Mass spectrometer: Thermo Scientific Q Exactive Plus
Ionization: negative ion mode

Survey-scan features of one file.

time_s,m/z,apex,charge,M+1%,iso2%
81,168.030,1.6e5,-,-,-
81,325.997,1.4e5,-,-,-
81,272.089,1.4e5,-,-,-
81,506.199,1.4e5,-,-,-
81,119.050,1.2e5,-,-,-
81,124.040,1.1e5,-,-,-
81,334.005,1.0e5,-,-,-
82,383.122,5.6e5,1,20,-
82,203.104,4.8e5,-,-,-
82,244.083,4.7e5,1,10,-
82,231.135,3.6e5,-,-,-
82,163.040,2.8e5,-,-,-
82,377.156,2.7e5,-,-,-
82,333.076,2.3e5,1,19,-
82,596.134,2.3e5,-,-,-
82,248.054,1.9e5,-,-,-
82,111.045,1.8e5,-,-,-
82,254.067,1.7e5,-,-,-
82,181.064,1.6e5,-,-,-
82,589.288,1.1e5,-,-,-
82,242.104,9.8e4,-,-,-
82,461.065,9.4e4,-,-,-
82,93.034,8.3e4,-,-,-
83,257.078,1.9e5,-,-,-
83,539.240,1.1e5,-,-,-
83,223.028,9.4e4,-,-,-
83,360.020,9.0e4,-,-,-
83,259.039,8.7e4,-,-,-
84,373.209,1.6e5,1,26,-
84,352.012,1.1e5,-,-,-
84,261.942,9.3e4,-,-,-
85,495.183,7.4e5,1,21,5
85,254.078,1.3e5,-,-,-
85,398.141,1.0e5,-,-,-
85,117.015,5.3e5,-,-,-
85,175.016,1.9e5,-,-,-
85,316.115,1.3e5,-,-,-
86,231.015,1.8e5,-,-,-
86,230.115,1.6e5,-,-,-
86,298.104,9.0e4,-,-,-
86,244.130,2.7e5,1,16,-
86,224.104,1.1e5,-,-,-
87,88.004,1.0e5,-,-,-
87,453.172,8.7e4,-,-,-
87,260.023,1.1e5,-,-,-
88,113.024,2.7e5,-,-,-
88,425.166,2.2e5,-,-,-
88,273.002,1.9e5,-,-,-
88,315.033,1.5e5,-,-,-
88,410.130,7.6e5,1,19,6
88,379.172,2.5e5,1,20,-
88,585.214,2.3e5,1,18,-
88,87.045,1.8e5,-,-,-
88,187.025,1.7e5,-,-,-
88,165.042,1.7e5,-,-,-
89,142.051,2.6e5,-,-,-
89,235.046,2.3e5,-,-,-
89,400.111,2.1e5,-,-,-
89,94.030,1.4e5,-,-,-
89,214.996,1.3e5,-,-,-
89,274.141,9.6e4,-,-,-
89,257.028,9.3e5,1,11,-
89,287.957,5.0e5,-,-,-
89,288.965,4.5e5,1,16,-
89,238.072,4.3e5,1,14,-
89,355.099,3.9e5,1,17,-
89,310.041,3.7e5,1,10,-
89,432.120,2.5e5,1,22,-
89,232.083,2.1e5,-,-,-
89,282.084,1.8e5,-,-,-
89,216.944,1.7e5,-,-,-
89,257.947,1.0e5,-,-,-
89,194.082,9.1e4,-,-,-
89,420.060,9.0e4,-,-,-
89,347.031,8.9e4,-,-,-
89,228.051,8.7e4,-,-,-
90,345.094,3.7e5,1,20,-
90,246.062,3.3e5,1,8,-
90,385.100,3.0e5,1,19,-
90,273.062,2.9e5,-,-,-
90,296.973,1.0e5,-,-,-
91,189.088,5.4e5,1,10,-
91,273.073,5.0e5,1,11,-
91,130.051,5.0e5,-,-,-
91,227.067,4.0e5,1,12,-
91,224.056,2.7e5,-,-,-
91,302.033,2.5e5,1,19,-
91,224.952,9.9e4,-,-,-
91,173.093,8.9e5,1,8,-
91,267.073,7.0e5,1,9,-
91,217.119,2.6e5,-,-,-
91,290.063,2.4e5,-,-,-
91,420.199,8.7e4,-,-,-
92,282.109,9.0e4,-,-,-
92,201.041,8.3e4,-,-,-
92,185.045,2.1e5,-,-,-
93,349.162,2.6e5,1,15,-
93,283.068,2.3e5,-,-,-
93,434.178,2.3e5,1,17,-
93,274.093,2.0e5,1,11,-
93,213.088,1.4e5,-,-,-
93,275.125,1.1e5,-,-,-
93,208.061,1.0e5,-,-,-
94,231.099,8.5e5,1,11,-
94,179.002,2.9e5,-,-,-
94,205.035,9.7e4,-,-,-
95,164.072,9.1e5,1,9,-
95,190.018,1.3e5,-,-,-
96,188.057,6.2e5,1,8,-
96,147.066,3.5e5,-,-,-
96,275.023,3.3e5,1,9,13
96,144.030,2.5e5,-,-,-
96,228.099,2.4e5,-,-,-
97,215.140,3.8e5,1,12,-
97,262.130,3.6e5,1,13,-
97,292.140,1.8e5,1,15,-
97,133.051,1.7e5,-,-,-
97,314.088,1.6e5,1,11,-
97,325.125,1.5e5,-,-,-
97,269.067,1.0e5,-,-,-
97,205.065,9.7e4,-,-,-
97,352.173,5.9e5,1,12,-
97,407.167,5.3e5,1,20,3
97,261.055,5.0e5,1,10,6
97,276.018,4.2e5,1,10,-
97,218.103,3.9e5,1,9,-
97,361.107,3.6e5,1,17,29
97,181.037,2.8e5,-,-,-
97,186.077,2.7e5,1,8,-
97,335.182,2.7e5,1,15,-
97,491.194,1.9e5,1,23,-
97,369.114,1.7e5,1,18,-
97,406.104,1.6e5,1,17,-
97,216.088,1.5e5,-,-,-
97,199.109,1.0e5,-,-,-
97,576.283,9.8e4,1,31,-
97,361.162,9.7e4,-,-,-
97,198.041,9.3e4,-,-,-
97,209.049,9.1e4,-,-,-
97,220.065,9.0e4,-,-,-
97,287.077,8.4e4,-,-,-
97,317.021,8.3e4,-,-,-
98,163.061,3.9e5,1,8,-
98,284.026,2.4e5,-,-,-
98,214.072,2.3e5,1,14,-
98,303.120,1.5e5,-,-,-
98,198.075,1.4e5,-,-,-
98,153.032,1.2e5,-,-,-
98,281.099,1.2e5,-,-,-
98,360.099,1.1e5,-,-,-
98,378.115,8.5e4,-,-,-
99,147.030,3.8e5,1,6,-
99,109.041,1.7e5,-,-,-
99,159.030,1.2e5,-,-,-
99,361.125,1.1e5,-,-,-
99,153.031,8.7e4,-,-,-
99,167.046,8.4e4,-,-,-
99,200.057,5.4e5,1,9,-
99,230.013,1.2e5,-,-,-
99,275.010,9.3e4,-,-,-
102,174.114,5.1e5,1,8,-
104,273.146,6.1e5,-,-,-
104,144.067,5.9e5,1,7,-
104,187.007,1.6e5,-,-,-
104,243.048,1.3e5,-,-,-
104,182.046,8.7e5,1,7,-
104,210.089,1.1e5,-,-,-
104,213.125,8.8e4,-,-,-
106,138.020,3.8e5,1,7,-
106,601.162,1.6e5,1,24,8
106,199.061,1.0e5,-,-,-
106,94.030,9.6e4,-,-,-
106,145.051,1.4e5,1,7,-
107,115.040,3.1e5,-,-,-
108,202.109,1.4e5,1,9,-
108,246.135,1.8e5,-,-,-
109,184.062,7.8e5,1,9,-
109,230.115,1.0e5,1,8,-
110,89.024,8.1e5,-,-,-
110,229.119,1.3e5,1,11,-
110,161.046,5.0e5,-,-,-
112,163.061,4.9e5,1,6,-
112,180.114,1.4e5,1,9,-
112,254.067,1.2e5,1,12,-
113,325.152,1.1e5,1,16,-
114,392.120,9.8e4,1,16,-
114,262.039,2.3e5,1,11,5
115,117.019,6.1e5,-,-,-
115,181.037,8.9e5,1,6,1
115,330.069,2.3e5,1,10,-
115,142.051,1.4e5,1,7,-
116,257.078,2.1e5,1,12,-
116,320.074,1.8e5,1,11,-
116,303.084,1.6e5,1,12,-
116,313.079,1.0e5,-,-,-
117,159.078,3.1e5,1,7,-
118,112.986,4.3e5,-,-,-
118,272.162,9.9e4,1,13,-
118,201.125,9.8e4,1,12,-
118,283.069,1.0e5,-,-,-
119,88.988,6.2e5,-,-,-
120,316.188,1.7e5,1,14,-
122,115.040,6.7e5,-,-,-
123,379.172,1.1e5,1,18,-
126,126.997,1.5e5,-,-,-
127,147.066,6.2e5,1,6,-
127,237.088,1.2e5,1,13,-
127,88.988,6.1e5,-,-,-
127,189.041,1.2e5,1,9,19
130,175.061,1.2e5,1,9,-
131,140.035,2.2e5,-,-,-
132,291.102,1.1e5,-,-,-
132,168.042,9.3e4,-,-,-
132,165.042,7.4e5,-,-,-
132,88.988,7.1e5,-,-,-
133,195.052,1.1e5,1,8,-
133,188.093,3.1e5,1,8,-
134,115.040,8.6e5,-,-,-
134,87.045,6.5e5,1,4,-
134,230.960,1.2e5,-,-,-
134,113.024,1.1e5,-,-,-
134,173.046,2.4e5,1,6,-
134,288.073,2.3e5,1,13,-
135,202.109,1.3e5,1,11,-
135,242.067,9.5e4,1,11,-
136,89.024,7.8e5,-,-,-
139,164.072,7.4e5,-,-,-
139,215.140,4.2e5,1,11,-
139,112.986,4.6e5,-,-,-
140,89.024,8.0e5,-,-,-
140,161.082,1.6e5,1,9,-
143,206.046,1.1e5,-,-,-
143,177.023,1.1e5,1,8,-
143,429.199,8.6e4,-,-,-
145,224.057,8.4e4,-,-,-
145,165.075,3.9e5,-,-,-
145,228.038,1.3e5,-,-,-
145,492.183,1.3e5,1,25,-
147,88.988,6.3e5,-,-,-
147,213.125,5.1e5,-,-,-
148,203.056,1.1e5,1,10,-
149,406.183,7.0e5,1,17,4
151,144.067,2.6e5,-,-,-
153,117.056,2.8e5,1,5,-
156,164.065,1.0e5,-,-,-
156,405.152,8.4e4,-,-,-
156,302.136,1.3e5,1,13,-
157,310.002,3.1e5,-,-,-
157,241.083,9.0e5,1,11,3
157,406.162,2.5e5,-,-,-
158,277.060,1.5e5,1,11,31
158,173.082,1.2e5,1,8,-
158,164.078,1.0e5,-,-,-
158,355.076,9.4e4,1,13,-
159,88.988,6.8e5,-,-,-
159,164.065,1.5e5,-,-,-
160,161.046,2.2e5,1,8,-
160,308.994,1.5e5,-,-,-
160,225.088,9.2e4,-,-,-
161,211.061,1.2e5,1,11,-
161,112.986,5.8e5,-,-,-
161,147.045,5.4e5,1,9,-
161,283.068,2.1e5,1,11,-
161,593.146,1.2e5,1,37,-
161,548.149,1.0e5,1,33,26
161,165.069,9.2e4,-,-,-
162,210.077,1.1e5,-,-,-
162,428.067,9.2e4,-,-,-
162,232.059,4.1e5,1,12,-
162,429.075,3.6e5,1,23,-
162,387.141,2.1e5,-,-,-
162,349.162,2.0e5,1,17,-
162,318.010,1.9e5,1,15,-
162,437.083,1.4e5,1,26,-
162,351.005,9.3e4,1,18,-
163,89.024,8.7e5,-,-,-
163,474.073,1.5e5,1,26,-
163,281.099,1.0e5,-,-,-
163,712.220,9.5e4,1,52,-
163,265.083,3.7e5,1,13,-
163,146.966,3.4e5,-,-,-
163,254.067,1.4e5,1,14,-
163,164.081,1.3e5,-,-,-
164,246.098,1.1e5,-,-,-
164,217.119,1.6e5,1,11,-
166,88.988,6.7e5,-,-,-
166,173.046,2.1e5,1,7,-
170,267.074,3.8e5,1,11,-
170,477.173,1.0e5,1,23,-
173,158.082,3.8e5,-,-,-
173,253.131,2.7e5,1,11,-
173,147.012,1.6e5,1,6,-
173,99.009,1.0e5,-,-,-
175,208.098,1.1e5,1,13,-
176,277.083,3.2e5,1,15,-
176,244.130,1.3e5,-,-,-
177,158.082,6.0e5,-,-,-
177,258.146,8.8e4,1,11,-
178,89.024,8.0e5,-,-,-
178,87.045,4.2e5,-,-,-
181,201.125,1.8e5,1,10,-
181,87.045,6.8e5,-,-,-
182,152.035,1.1e5,-,-,-
182,303.102,1.1e5,1,14,6
184,158.082,9.0e5,-,-,-
186,89.024,7.8e5,-,-,-
186,216.013,1.1e5,-,-,-
186,275.957,9.8e4,1,9,-
186,156.067,9.3e4,-,-,-
186,113.024,2.0e5,1,7,-
186,230.960,1.7e5,1,7,-
191,226.036,1.6e5,1,12,-
192,231.135,2.0e5,1,13,-
192,217.120,9.3e4,1,10,-
193,225.088,9.3e4,1,12,-
194,89.024,7.9e5,-,-,-
194,389.146,9.7e4,1,20,-
195,213.088,3.6e5,1,10,-
195,283.104,1.8e5,1,11,-
195,452.141,9.5e4,1,21,-
195,245.060,8.3e4,1,11,-
196,311.089,9.5e4,1,18,-
196,316.152,8.6e4,1,17,-
197,232.029,2.0e5,1,9,5
198,117.056,3.2e5,-,-,-
198,190.929,3.2e5,-,-,-
198,225.125,9.0e4,1,13,-
199,198.937,4.7e5,1,3,-
199,179.035,1.9e5,-,-,-
201,245.114,6.0e5,1,11,1
202,146.939,2.1e5,-,-,-
202,228.034,2.4e5,1,11,5
203,259.130,3.4e5,1,12,-
204,246.044,1.8e5,-,-,-
205,281.099,4.6e5,1,9,-
205,151.061,2.3e5,1,5,-
205,303.109,1.0e5,1,16,-
210,89.024,7.7e5,-,-,-
211,207.088,5.3e5,1,8,1
212,214.880,1.7e5,-,-,-
212,241.899,1.6e5,-,-,-
215,224.057,1.2e5,-,-,-
215,235.926,4.1e5,-,-,-
216,441.188,1.2e5,-,-,-
218,207.931,3.9e5,-,-,-
218,201.125,1.1e5,1,12,-
219,240.052,1.8e5,1,13,-
221,187.109,8.5e5,1,8,-
221,229.156,1.6e5,-,-,-
223,88.988,4.1e5,-,-,-
223,281.067,9.9e4,1,16,-
225,389.146,1.5e5,1,21,-
225,452.141,9.1e4,1,19,-
226,197.014,9.7e4,-,-,-
227,245.097,1.6e5,1,13,6
228,117.056,2.9e5,-,-,-
229,227.104,1.7e5,1,15,-
230,245.114,6.4e5,1,11,1
231,363.178,1.9e5,1,18,-
231,202.109,1.3e5,1,10,-
232,89.024,7.9e5,-,-,-
233,182.046,1.0e5,1,9,-
234,160.041,1.1e5,-,-,-
235,259.130,3.8e5,1,13,2
235,236.057,3.3e5,1,12,-
235,478.205,2.5e5,1,21,-
236,449.167,1.2e5,1,23,-
239,344.183,1.5e5,1,15,-
239,194.130,1.2e5,1,12,-
239,197.093,1.1e5,1,9,-
240,138.056,1.2e5,1,7,-
241,216.088,7.0e5,1,10,-
242,450.209,2.5e5,1,21,4
242,184.062,7.9e5,1,9,-
242,214.072,8.4e4,1,12,-
244,229.156,3.4e5,1,12,-
244,248.125,8.7e4,-,-,-
246,253.120,4.4e5,1,12,-
246,366.106,1.0e5,1,13,-
246,203.056,2.3e5,1,8,-
247,151.061,5.0e5,1,5,-
247,117.058,1.3e5,-,-,-
247,421.183,8.3e4,-,-,-
248,303.109,2.0e5,1,14,-
248,257.103,1.1e5,1,13,-
249,207.033,1.3e5,-,-,-
249,185.043,9.1e4,-,-,-
249,314.125,9.1e4,1,16,-
250,337.141,4.1e5,1,17,-
250,175.061,1.9e5,1,9,-
251,349.162,1.3e5,1,15,-
251,335.125,8.5e4,1,18,-
252,355.104,3.9e5,1,18,-
252,252.088,9.0e4,1,15,-
253,258.048,2.3e5,1,8,-
253,131.071,2.1e5,1,6,-
253,256.084,1.0e5,1,15,-
255,569.247,1.7e5,1,25,-
255,176.039,1.8e5,-,-,-
255,343.061,1.7e5,1,14,-
